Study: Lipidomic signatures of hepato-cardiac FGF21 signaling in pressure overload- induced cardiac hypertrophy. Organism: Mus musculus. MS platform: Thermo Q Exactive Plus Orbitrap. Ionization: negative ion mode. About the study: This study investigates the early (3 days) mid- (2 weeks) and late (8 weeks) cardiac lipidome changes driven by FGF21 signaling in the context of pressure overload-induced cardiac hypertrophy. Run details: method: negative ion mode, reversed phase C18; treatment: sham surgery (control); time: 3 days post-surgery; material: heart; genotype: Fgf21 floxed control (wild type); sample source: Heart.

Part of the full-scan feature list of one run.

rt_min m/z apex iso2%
9.62 245.0042 9.8e4 -
9.63 777.6142 1.9e5 -
9.63 399.0106 7.2e4 -
9.63 499.0404 7.0e4 -
9.65 465.0182 1.1e5 -
9.65 201.9400 6.9e4 -
9.66 763.5493 1.2e5 -
9.66 152.9957 1.0e5 -
9.66 421.0123 6.7e4 -
9.66 587.0154 6.4e4 -
9.67 838.5976 1.2e5 -
9.67 156.8936 9.9e4 -
9.67 565.0490 8.0e4 -
9.68 173.9251 1.7e5 -
9.68 223.0194 8.4e4 -
9.69 725.5333 2.2e5 -
9.69 898.5813 1.9e5 -
9.69 159.8927 9.8e4 -
9.69 529.0309 9.4e4 -
9.69 821.5682 7.7e4 -
9.69 385.0313 7.1e4 -
9.69 629.0621 6.5e4 -
9.69 563.0339 6.3e4 -
9.70 978.5241 2.4e5 -
9.70 160.8915 1.1e5 -
9.70 419.0330 1.0e5 -
9.70 180.9724 8.3e4 -
9.70 427.0215 7.0e4 -
9.70 182.9864 6.9e4 -
9.71 770.5728 2.6e5 18
9.71 212.9974 1.0e5 -
9.71 543.0468 8.5e4 -
9.71 240.9904 7.6e4 -
9.71 183.0065 6.6e4 -
9.71 497.0614 6.5e4 -
9.71 171.0064 6.4e4 -
9.71 173.0020 6.4e4 -
9.71 573.0375 6.3e4 -
9.71 517.0116 6.2e4 -
9.72 820.5648 1.3e5 -
9.72 792.5778 1.2e5 -
9.72 365.0247 8.6e4 -
9.72 417.0174 8.5e4 -
9.72 391.0024 8.3e4 -
9.72 158.8919 7.3e4 -
9.72 623.0347 7.0e4 -
9.72 597.0191 6.9e4 -
9.72 313.0124 6.4e4 -
9.73 273.0170 1.6e5 -
9.73 437.0236 1.1e5 -
9.73 401.0060 1.0e5 -
9.73 276.9917 8.0e4 -
9.73 597.0557 7.6e4 -
9.73 164.9957 7.2e4 -
9.73 198.9410 6.8e4 -
9.74 778.5407 2.2e5 -
9.74 944.5704 1.9e5 -
9.74 899.5837 8.3e4 -
9.74 411.0102 7.5e4 -
9.74 381.0000 6.9e4 -
9.75 718.5312 1.9e5 -
9.75 415.0216 1.0e5 -
9.75 262.9952 1.0e5 -
9.75 204.9887 8.1e4 -
9.75 569.0246 8.0e4 -
9.75 397.0311 7.9e4 -
9.75 511.0401 7.6e4 -
9.75 266.9901 7.5e4 -
9.75 169.0071 6.5e4 -
9.75 627.0467 6.2e4 -
9.76 265.0108 1.1e5 -
9.76 206.9720 1.0e5 -
9.76 363.0095 8.7e4 -
9.76 178.9768 7.1e4 -
9.76 320.9983 6.8e4 -
9.76 365.0050 6.8e4 -
9.76 269.0055 6.3e4 -
9.77 945.5731 1.3e5 -
9.77 371.0152 9.8e4 -
9.77 395.0155 9.3e4 -
9.77 289.0119 8.3e4 -
9.77 331.0030 7.7e4 -
9.77 477.0184 7.4e4 -
9.78 259.0011 1.6e5 -
9.78 387.0270 1.2e5 -
9.78 981.5254 1.0e5 -
9.78 192.9885 1.0e5 -
9.78 284.9971 7.7e4 -
9.78 344.9985 6.3e4 -
9.79 200.9973 1.3e5 -
9.79 214.9931 1.0e5 -
9.79 865.4531 8.9e4 -
9.79 463.0031 7.2e4 -
9.79 847.5830 7.1e4 -
9.79 347.0141 6.3e4 -
9.80 340.8602 1.3e5 -
9.80 246.9999 1.3e5 -
9.80 162.9976 9.8e4 -
9.80 451.0394 9.3e4 -
9.80 321.0183 9.3e4 -
9.80 483.0090 7.8e4 -
9.80 230.9876 7.8e4 -
9.80 202.9389 7.7e4 -
9.80 255.0063 7.2e4 -
9.80 367.0206 7.1e4 -
9.80 565.0126 6.8e4 -
9.81 241.0103 1.7e5 -
9.81 209.0037 1.4e5 -
9.81 469.0296 1.0e5 -
9.81 315.0079 1.0e5 -
9.81 197.0023 9.0e4 -
9.81 356.9997 8.1e4 -
9.81 445.0122 8.0e4 -
9.81 377.0250 7.8e4 -
9.81 397.0117 6.5e4 -
9.81 219.0045 6.4e4 -
9.81 511.0213 6.3e4 -
9.81 523.0405 6.3e4 -
9.82 341.8581 1.9e5 -
9.82 355.0204 1.6e5 -
9.82 233.0040 1.5e5 -
9.82 220.8868 9.7e4 -
9.82 303.0076 9.1e4 -
9.82 343.8535 8.0e4 -
9.82 481.0302 7.2e4 -
9.82 467.0144 7.1e4 -
9.82 401.0426 7.0e4 -
9.82 234.9833 6.4e4 -
9.84 342.8558 2.2e5 -
9.84 245.0043 8.2e4 -
9.84 267.0065 7.6e4 -
9.85 305.0233 1.0e5 -
9.85 435.0277 8.2e4 -
9.86 283.0014 1.2e5 -
9.86 467.0341 6.8e4 -
9.87 218.9881 1.4e5 -
9.87 194.9879 9.2e4 -
9.87 551.0335 9.0e4 -
9.87 358.9956 6.8e4 -
9.87 375.0093 6.5e4 -
9.89 187.9773 1.2e5 -
9.89 255.0262 7.6e4 -
9.89 493.0131 6.6e4 -
9.90 188.9972 1.4e5 -
9.90 257.0053 8.9e4 -
9.90 794.5720 7.4e4 -
9.90 249.0156 6.3e4 -
9.91 561.0373 1.0e5 -
9.91 152.9958 1.0e5 -
9.92 608.5271 1.4e5 -
9.92 447.0279 9.8e4 -
9.92 905.4408 7.4e4 -
9.92 239.0144 6.6e4 -
9.93 481.0133 7.9e4 -
9.93 409.0312 6.5e4 -
9.93 567.0281 6.3e4 -
9.94 890.4655 6.5e4 -
9.94 317.0067 6.2e4 -
9.95 248.9992 8.2e4 -
9.95 236.9954 6.6e4 -
9.95 673.0520 6.4e4 -
9.97 891.4689 6.6e4 -
9.98 473.2832 1.2e5 -
9.98 593.0439 9.8e4 -
9.98 651.0287 7.3e4 -
9.98 297.1629 7.1e4 -
9.98 418.9968 7.0e4 -
9.98 657.0569 6.9e4 -
9.98 467.0340 6.8e4 -
9.98 475.0223 6.6e4 -
9.98 691.0424 6.6e4 -
9.98 575.0166 6.2e4 -
9.99 909.4318 8.1e4 -
9.99 515.0152 8.1e4 -
9.99 577.0320 7.8e4 -
9.99 509.0444 7.7e4 -
9.99 230.9882 7.6e4 -
9.99 549.0380 7.4e4 -
10.00 835.5315 1.3e5 -
10.00 245.0042 9.9e4 -
10.00 443.0162 7.7e4 -
10.00 331.0227 7.3e4 -
10.00 641.0453 6.8e4 -
10.00 693.0385 6.7e4 -
10.00 499.0213 6.2e4 -
10.01 912.4317 1.2e5 -
10.02 791.6201 1.8e5 -
10.02 815.6294 1.5e5 -
10.02 557.0257 9.0e4 -
10.02 399.0105 8.8e4 -
10.02 481.3329 7.4e4 -
10.02 591.0477 7.3e4 -
10.02 685.0514 7.3e4 -
10.02 725.0454 6.8e4 -
10.02 683.0349 6.7e4 -
10.02 613.0311 6.3e4 -
10.02 655.0607 6.3e4 -
10.02 647.0368 6.2e4 -
10.03 801.5656 1.8e5 -
10.03 547.0218 9.3e4 -
10.03 317.0071 9.1e4 -
10.03 427.0215 7.7e4 -
10.03 629.0256 7.4e4 -
10.03 449.0071 7.3e4 -
10.03 235.0032 7.3e4 -
10.03 359.0145 6.7e4 -
10.03 657.0401 6.4e4 -
10.03 473.0053 6.3e4 -
10.04 353.0049 8.2e4 -
10.04 911.4327 7.1e4 -
10.04 385.0114 7.0e4 -
10.04 669.0399 6.3e4 -
10.05 834.5287 2.4e5 -
10.05 816.6335 9.4e4 -
10.05 299.0157 6.9e4 -
10.07 802.5690 1.1e5 -
10.07 555.0294 1.0e5 -
10.07 589.0322 7.3e4 -
10.07 421.0123 6.9e4 -
10.07 703.0423 6.7e4 -
10.07 180.9908 6.6e4 -
10.07 363.0295 6.3e4 -
10.08 230.9881 9.4e4 -
10.08 267.0100 8.6e4 -
10.08 381.0202 8.3e4 -
10.08 543.0285 7.5e4 -
10.08 481.0302 6.4e4 -
10.09 910.4318 9.9e4 -
10.09 611.0344 8.1e4 -
10.09 842.4654 6.5e4 -
10.09 757.0518 6.4e4 -
10.09 617.0259 6.3e4 -
10.10 517.0313 6.8e4 -
10.11 584.5268 1.8e5 -
10.12 763.5703 1.8e5 -
10.12 874.4711 1.2e5 -
10.12 495.0094 8.3e4 -
10.12 531.0102 7.8e4 -
10.12 493.0310 7.0e4 -
10.12 531.0272 7.0e4 -
10.12 1064.3995 6.8e4 -
10.12 810.5671 6.6e4 -
10.12 161.9124 6.5e4 -
10.12 605.0266 6.5e4 -
10.12 431.0328 6.4e4 -
10.13 429.0372 8.6e4 -
10.13 157.8997 7.8e4 -
10.13 527.0350 7.6e4 -
10.13 391.0025 7.4e4 -
10.13 193.0861 7.1e4 -
10.13 287.0127 6.7e4 -
10.15 335.0142 7.2e4 -
10.16 152.9957 9.0e4 -
10.16 483.0456 7.4e4 -
10.16 399.0268 6.8e4 -
10.16 182.9864 6.5e4 -
10.17 368.9999 9.7e4 -
10.17 365.0248 9.5e4 -
10.17 905.4405 7.0e4 -
10.17 567.0287 6.5e4 -
10.18 940.4882 1.1e5 -
10.18 245.0042 8.5e4 -
10.18 240.9903 7.5e4 -
10.18 587.0532 6.7e4 -
10.19 220.8869 8.8e4 -
10.19 187.1061 8.6e4 -
10.19 307.0025 7.9e4 -
10.19 253.0105 6.8e4 -
10.20 212.9974 9.2e4 -
10.20 429.0175 6.3e4 -
10.21 519.0271 8.9e4 -
10.21 860.5436 7.7e4 -
10.21 217.0088 6.2e4 -
10.22 202.9930 1.1e5 -
10.22 152.9957 9.2e4 -
10.22 347.0143 6.7e4 -
10.22 389.0062 6.6e4 -
10.22 443.0163 6.3e4 -
10.23 820.5867 1.1e5 -
10.25 206.9880 9.9e4 -
10.25 216.9924 8.1e4 -
10.25 220.9838 8.1e4 -
10.26 793.5803 1.6e5 -
10.26 230.9882 8.5e4 -
10.26 367.0206 6.6e4 -
10.27 301.9561 1.4e5 -
10.27 821.5912 8.4e4 -
10.28 199.8503 2.2e5 -
10.28 840.6138 1.1e5 -
10.28 229.8613 8.0e4 -
10.28 252.9906 7.2e4 -
10.28 232.9841 6.2e4 -
10.29 818.5724 1.4e5 -
10.29 358.9958 8.2e4 -
10.30 332.8275 1.2e5 -
10.30 359.8464 9.2e4 -
10.30 152.9957 7.7e4 -
10.31 287.9041 1.3e5 -
10.31 314.8612 8.0e4 -
10.31 223.0195 7.1e4 -
10.32 341.8582 1.8e5 -
10.32 198.8636 1.7e5 -
10.32 206.9720 1.1e5 -
10.32 180.9725 9.2e4 -
10.32 202.8565 9.1e4 -
10.32 178.9768 7.1e4 -
10.32 303.0077 6.9e4 -
10.32 256.9065 6.6e4 -
10.32 449.0238 6.4e4 -
10.32 198.9410 6.4e4 -
10.34 695.5048 1.2e5 -
10.34 173.9251 1.1e5 -
10.34 726.5461 9.4e4 -
10.34 305.0034 6.3e4 -
10.34 340.8603 6.3e4 -
10.35 868.6091 1.5e5 -
10.35 373.0111 1.3e5 -
10.35 834.6036 1.2e5 -
10.35 343.8537 7.2e4 -
10.38 230.9882 9.0e4 -
10.39 712.5299 2.4e5 -
10.39 890.4711 1.3e5 -
10.39 187.9773 1.1e5 -
10.39 319.0392 6.3e4 -
10.41 298.9964 7.7e4 -
10.41 363.0097 7.4e4 -
10.42 195.0066 6.8e4 -
10.43 713.5334 8.9e4 -
10.43 913.4453 8.5e4 -
10.44 810.5285 7.9e4 -
10.46 152.9958 1.1e5 -
10.46 1486.0863 9.9e4 51
10.46 817.6359 9.4e4 -
10.46 647.0533 6.6e4 -
10.46 617.0258 6.4e4 -
10.47 293.1764 1.0e5 -
10.47 230.9881 8.4e4 -
10.47 840.4708 8.1e4 -
10.47 591.0284 8.0e4 -
10.48 859.6187 7.4e4 -
10.48 507.0286 7.3e4 -
10.48 190.9928 6.9e4 -
10.48 471.0091 6.5e4 -
10.48 619.0420 6.4e4 -
10.49 839.6005 1.1e5 -
10.49 595.0231 8.0e4 -
10.49 485.0250 7.9e4 -
10.50 349.0138 8.4e4 -
10.50 152.9956 8.0e4 -
10.50 627.0290 7.6e4 -
10.51 545.0261 8.6e4 -
10.51 623.0541 6.9e4 -
10.52 838.5973 2.5e5 -
10.52 397.0311 7.1e4 -
10.52 922.4389 7.0e4 -
10.52 230.9877 6.4e4 -
10.53 850.4696 1.4e5 -
10.53 431.0163 8.4e4 -
10.53 633.5585 7.5e4 -
10.53 274.9961 6.8e4 -
10.53 735.0489 6.4e4 -
10.53 563.0166 6.2e4 -
10.54 775.2497 7.3e4 -
10.54 384.9954 6.9e4 -
10.56 449.0072 7.5e4 -
10.57 918.4369 1.2e5 -
10.57 920.4361 1.2e5 -
10.57 617.0635 8.2e4 -
10.57 541.0509 7.6e4 -
10.57 573.0204 6.4e4 -
10.57 235.0031 6.2e4 -
10.58 231.9313 1.8e5 -
10.58 917.4364 1.0e5 -
10.58 773.8365 8.0e4 -
10.58 230.9881 7.3e4 -
10.59 623.0345 6.6e4 -
10.59 655.0418 6.6e4 -
10.59 868.4825 6.5e4 -
10.60 509.0246 8.9e4 -
10.60 427.0413 6.9e4 -
10.61 873.4806 2.6e5 -
10.61 613.5166 1.3e5 -
10.61 914.4376 9.0e4 -
10.61 919.4382 8.3e4 -
10.61 363.0293 7.5e4 -
10.61 921.4400 6.3e4 -
10.62 285.0006 6.9e4 -
10.63 893.4445 9.4e4 -
10.63 157.8997 8.8e4 -
10.63 164.8944 7.1e4 -
10.63 505.0330 7.0e4 -
10.64 842.5332 2.4e5 -
10.64 900.4873 2.0e5 33
10.64 803.5704 7.9e4 -
10.64 495.0290 7.6e4 -
10.64 555.0296 7.5e4 -
10.64 607.0420 7.0e4 -
10.64 481.3330 7.0e4 -
10.65 582.5307 1.7e5 -
10.65 449.0239 9.4e4 -
